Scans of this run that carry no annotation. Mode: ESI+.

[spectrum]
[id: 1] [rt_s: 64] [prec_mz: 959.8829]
957.9823=100 945.1401=59 928.8777=61 899.4370=65 883.9650=64 864.2797=58 845.7189=76 823.6879=77 818.6683=68 812.2962=80
808.9639=55 806.2881=68 800.7473=56 797.6243=67 785.6448=80 779.9198=55 779.6252=55 771.6479=91 759.2844=68 750.1631=77
748.6265=67 706.0023=56 630.7302=62 573.5392=47 280.1987=77

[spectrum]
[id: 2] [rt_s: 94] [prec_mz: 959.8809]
957.9918=71 955.1288=71 923.0206=64 922.0533=82 857.7905=85 825.9661=62 812.0580=76 808.6752=64 806.8139=82 805.1694=80
798.7772=67 794.1314=78 792.3767=84 765.3077=80 744.6343=84 677.7775=85 639.7505=65 479.8521=100 381.8464=80 107.9679=98

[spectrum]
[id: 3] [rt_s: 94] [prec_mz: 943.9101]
849.7178=86 807.7924=98 803.1938=100 774.4539=86 731.7198=82 719.7084=91 419.8470=82

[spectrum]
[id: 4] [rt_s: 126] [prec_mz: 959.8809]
957.9800=49 957.8743=94 866.7039=76 859.7036=82 852.3016=86 837.2595=92 821.6666=90 820.9364=76 795.3096=84 786.1859=92
770.1555=90 768.9849=86 659.7254=73 638.4068=100 519.7294=76 456.5312=98 365.3839=88 345.1671=88 107.9658=84 102.9963=82

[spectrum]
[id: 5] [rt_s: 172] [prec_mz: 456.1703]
454.2056=18 407.6595=8 397.0828=7 392.2348=9 378.0241=8 366.1676=7 354.0205=7 340.1660=13 340.0380=7 333.0453=7
328.9950=7 326.1503=8 316.1236=8 305.0841=8 304.0871=9 303.8962=7 303.0760=7 267.1721=7 265.0096=7 261.0357=7
257.9862=8 251.0856=9 242.1076=12 241.1680=7 241.1035=100 239.1274=7 239.0918=11 229.1124=8 227.0711=8 218.0560=9
212.0690=7 207.1871=8 203.1272=8 162.9719=9 161.0995=8 160.1182=8

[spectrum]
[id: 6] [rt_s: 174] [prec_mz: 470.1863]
468.2763=8 468.2110=17 459.1162=10 432.2923=8 422.1665=8 414.2875=24 413.2867=21 411.1638=9 407.0893=9 395.2250=10
373.0701=9 362.6569=8 361.1447=9 354.1968=9 342.1609=10 341.1698=37 340.1661=100 338.2694=10 332.3230=9 332.0981=8
331.1049=8 325.1591=8 311.1429=9 297.0948=9 261.0294=8 241.1032=46 239.1231=15 227.1883=8 214.8786=9 203.1472=8
197.0122=8 147.0302=9 139.0064=11 125.0570=9 101.0241=8 87.9613=10

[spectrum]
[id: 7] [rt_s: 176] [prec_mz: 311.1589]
309.1767=7 308.1718=11 278.9339=6 275.2064=7 275.1671=6 274.1903=6 273.1847=11 267.1348=18 266.1283=100 252.2163=7
250.1063=7 249.1004=19 239.1694=8 230.9663=8 227.9721=7 224.1226=13 223.1274=20 215.0655=7 214.9108=7 210.0970=7
209.1488=7 205.1198=8 203.0593=7 195.1309=7 178.0704=7 159.0873=7 159.0560=23 158.0296=7 133.0795=14 118.0915=7
118.0634=14 109.1001=6 106.0643=12 98.0453=6 59.9686=10 59.9317=6

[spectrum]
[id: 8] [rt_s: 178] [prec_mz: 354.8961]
353.2052=22 353.1658=42 352.9308=100 352.2037=19 351.9640=24 346.1625=19 341.8998=30 340.9072=27 339.9014=40 337.9050=38
335.2115=19 328.8921=19 324.8256=22 310.1186=18 296.1383=19 292.2233=19 281.1523=25 276.0690=23 274.9987=38 274.0012=30
258.9850=18 254.0627=23 245.9801=21 240.1524=21 213.1228=24 211.0768=18 203.1246=20 195.1003=21 190.9989=21 189.1602=19
186.9682=19 185.0963=27 183.1556=18 175.9993=18 144.8516=23 117.0792=21

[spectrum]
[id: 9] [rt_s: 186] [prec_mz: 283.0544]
281.1801=5 281.1362=100 281.0823=5 271.2286=7 263.1274=6 245.0509=6 243.1290=5 241.0880=5 240.0970=5 239.0905=31
238.9878=5 234.9055=5 231.1418=5 230.9058=5 225.2275=6 221.1624=7 220.9730=6 212.9660=6 207.1358=6 205.1202=14
193.0823=7 191.1090=4 190.9686=6 171.1817=5 163.1145=5 162.9747=4 157.1026=5 147.0689=6 147.0375=5 139.9374=5
136.9326=5 123.1125=5 121.0145=6 111.0423=5 109.1001=5 44.9740=6

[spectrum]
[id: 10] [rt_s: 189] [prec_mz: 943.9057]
936.8899=79 908.3890=77 898.8990=72 893.4526=68 870.9747=91 861.7353=74 809.7446=70 796.6569=84 790.2370=74 788.3245=77
780.5196=100 776.0604=74 769.2107=74 759.3550=74 757.6227=79 730.2499=68 698.4325=72 590.1375=81 564.9247=77 562.1745=77
491.3084=93 475.2582=75 382.9593=75 381.2007=84 375.2432=68 370.0250=79 363.0360=98 345.0374=86 315.1513=79 271.1662=86
270.1248=74 269.1345=77 257.1302=93 237.1265=81 233.1311=72 138.1113=81

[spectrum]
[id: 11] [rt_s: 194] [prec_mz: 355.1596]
353.2642=32 352.2028=26 339.1747=26 338.1626=100 329.1554=34 308.1584=31 300.2120=28 296.1424=29 285.1709=34 284.0801=31
281.0353=31 275.0312=28 273.1791=28 271.8910=26 261.1194=26 248.1214=81 243.0947=29 241.1032=27 239.8130=26 233.1031=26
232.1049=33 227.0172=26 225.1347=27 205.0153=38 197.0987=33 193.0620=31 184.9503=30 184.0698=26 181.0790=32 173.1377=28
172.9597=27 167.0040=26 165.0930=28 162.9745=29 145.1031=38 143.1049=30

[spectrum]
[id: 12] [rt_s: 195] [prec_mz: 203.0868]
190.9823=24 185.1472=24 184.9730=26 183.0397=23 182.0769=30 181.0443=28 180.9825=34 178.1208=23 174.0085=24 165.0303=24
162.9736=100 161.0567=33 160.0780=25 157.1051=23 152.9883=24 152.0492=23 151.0054=23 150.0681=54 148.0602=26 144.0071=29
143.9880=27 141.0533=25 139.1116=48 136.0466=23 135.1068=33 134.9113=23 134.0981=38 123.0615=23 123.0197=28 121.1017=61
120.0550=23 109.0980=43 103.0077=23

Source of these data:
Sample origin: Cyanobacteria
Acquired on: maXis
Preparation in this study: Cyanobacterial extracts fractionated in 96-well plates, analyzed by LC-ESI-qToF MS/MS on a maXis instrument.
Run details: method: LC-ESI-qToF MS/MS, maXis
Title: Cyanobacteria
Repository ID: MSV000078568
